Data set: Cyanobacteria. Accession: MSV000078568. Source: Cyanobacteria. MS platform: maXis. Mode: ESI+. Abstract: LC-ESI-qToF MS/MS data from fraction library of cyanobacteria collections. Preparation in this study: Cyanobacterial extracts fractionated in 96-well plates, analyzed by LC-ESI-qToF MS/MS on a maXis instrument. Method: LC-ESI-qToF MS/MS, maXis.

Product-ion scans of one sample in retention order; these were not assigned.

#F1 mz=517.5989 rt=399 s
strong (>30%): 314.2783 515.3177
medium (5-30%): 105.0676 109.0775 123.0726 129.0666 147.1159 157.1005 181.1007 193.1163 203.1058 211.0696 222.9543 243.9329 262.2591 285.8729 295.1828 296.3326 313.2843 330.1721 365.1368 376.1156 383.1991 392.7466 400.1476 413.2654 414.1761 416.9953 420.2972 429.2498 440.1733 456.2229 459.2285 478.1999 481.8314 485.7223

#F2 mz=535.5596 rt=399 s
strong (>30%): 60.9791 109.1003 155.0744 171.0653 179.0447 179.1459 181.0873 190.1194 227.0924 233.2193 247.1977 270.2423 273.1456 326.8864 329.2002 341.9834 373.1884 399.3360 403.0346 405.2587 423.2150 433.1835 433.7386 449.2796 451.2383 468.3000 484.8105 498.0258 500.4935 505.1741 518.4910 520.4902 527.7791 532.7552 533.3295 533.4536

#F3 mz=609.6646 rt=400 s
strong (>30%): 89.0558 106.0746 160.1781 179.0952 201.1086 246.9005 257.0710 265.1640 287.1764 307.1928 313.2683 328.2188 337.2346 342.1931 360.8830 369.1439 387.1746 395.1953 403.2103 409.3589 425.3257 430.2933 440.2943 457.0902 472.1056 488.1855 492.3712 523.2875 526.2532 531.1259 533.2272 563.2867 576.2342 588.3438 605.7692 606.4502

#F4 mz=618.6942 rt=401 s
strong (>30%): 91.0517 123.1145 127.1499 201.0663 206.0800 211.1555 219.1290 233.1843 234.1866 236.1120 252.8990 277.2122 365.2711 383.8732 385.1717 388.4129 389.2015 423.4308 551.1121 581.2078 601.3931 602.4924
medium (5-30%): 71.9796 111.1131 155.0669 158.9615 163.1127 175.0888 180.0979 205.9372 263.7854 302.0045 345.1072 535.1783 541.2997 616.8338

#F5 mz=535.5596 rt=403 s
strong (>30%): 62.0185 130.0862 136.9676 138.0199 149.0097 167.1147 178.1622 229.1746 242.1095 251.2537 262.2532 262.9304 263.2589 285.2011 301.2277 303.0955 304.0767 314.2119 346.7995 360.3133 383.1610 392.9013 393.3314 402.1571 421.7599 463.2166 471.8560 489.2909 497.7916 507.2705 514.3447 515.3538 517.2686 519.4978 532.2972 533.3975

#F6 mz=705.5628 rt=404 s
strong (>30%): 111.1236 136.0861 164.1181 173.0951 194.0991 215.1354 273.1850 283.1809 313.2747 319.2539 388.9032 413.2612 431.2349 459.2794 460.1626 514.2305 524.3650 530.7590 533.1685 533.2297 547.1765 550.2248 553.2467 558.2118 575.2831 576.2245 584.2050 588.2462 605.2208 621.2647 626.2095 640.4309 686.4598 691.2385 702.3740 702.4214

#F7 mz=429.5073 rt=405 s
strong (>30%): 113.0575 154.9975 165.1240 166.0843 200.1052 215.0304 226.9502 232.9397 242.9238 290.0802 291.1046 294.7213 309.2823 315.1783 319.7056 331.2684 336.2632 339.2437 354.1670 365.1595 372.1895 372.7079 376.1694 377.7844 385.2154 390.2267 394.3215 412.3152 412.3596 427.2771

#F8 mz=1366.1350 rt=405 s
strong (>30%): 683.2688 684.2692
medium (5-30%): 147.1183 226.9473 377.2161 551.2288 582.2540 583.2514 651.2272 669.2653 682.2403 685.2711 686.8196 694.5645 699.0240 705.2510 706.2591 737.2487 739.1896 829.1719 930.7084 945.7447 989.2595 1233.4421 1281.2006 1307.4877

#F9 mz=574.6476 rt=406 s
strong (>30%): 73.9324 121.0740 140.9879 190.9956 203.1227 209.1137 219.1142 227.1812 241.1376 243.1999 265.1509 265.1866 265.2514 282.0769 303.2343 315.1695 324.0609 326.2892 329.1652 344.9297 350.0336 350.1639 362.3018 372.2124 447.2524 450.2959 464.2437 466.4285 467.2216 521.2573 525.7692 526.2484 541.3504 555.1975 556.3750 571.3546

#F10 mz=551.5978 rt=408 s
strong (>30%): 142.0795 145.0982 155.0845 159.1199 161.1267 174.1306 194.1189 211.1328 229.1203 263.7989 264.2710 265.2682 285.9878 292.2165 325.2198 336.1691 370.3269 377.8394 382.2538 401.1241 401.7021 417.2520 425.2078 465.2550 475.2018 484.2069 507.8441 516.3455 518.4967 519.4974 532.3199 534.3555 544.2445 549.3015 549.3791 549.8573

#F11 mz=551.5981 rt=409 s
strong (>30%): 171.0701 171.0997 174.1259 191.1421 214.1101 217.0698 221.0753 225.1203 229.1599 259.1147 263.1436 264.2617 273.1301 289.2144 293.1395 310.2112 311.1652 314.2710 324.1554 337.1884 369.1644 422.2795 433.2015 447.1407 458.3179 469.1116 475.8329 490.2074 508.2575 517.7989 518.5010 519.3123 520.2514 536.5113 549.3078 549.4119

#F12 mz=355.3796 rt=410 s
strong (>30%): 97.1000 177.1201 200.1031 217.0991 217.1577 220.9362 233.0691 237.0555 252.1062 258.9737 260.2016 279.1879 287.2414 288.9236 295.2829 313.1796 314.9887 315.2536 317.0864 320.1374 323.1978 339.1679 353.2667
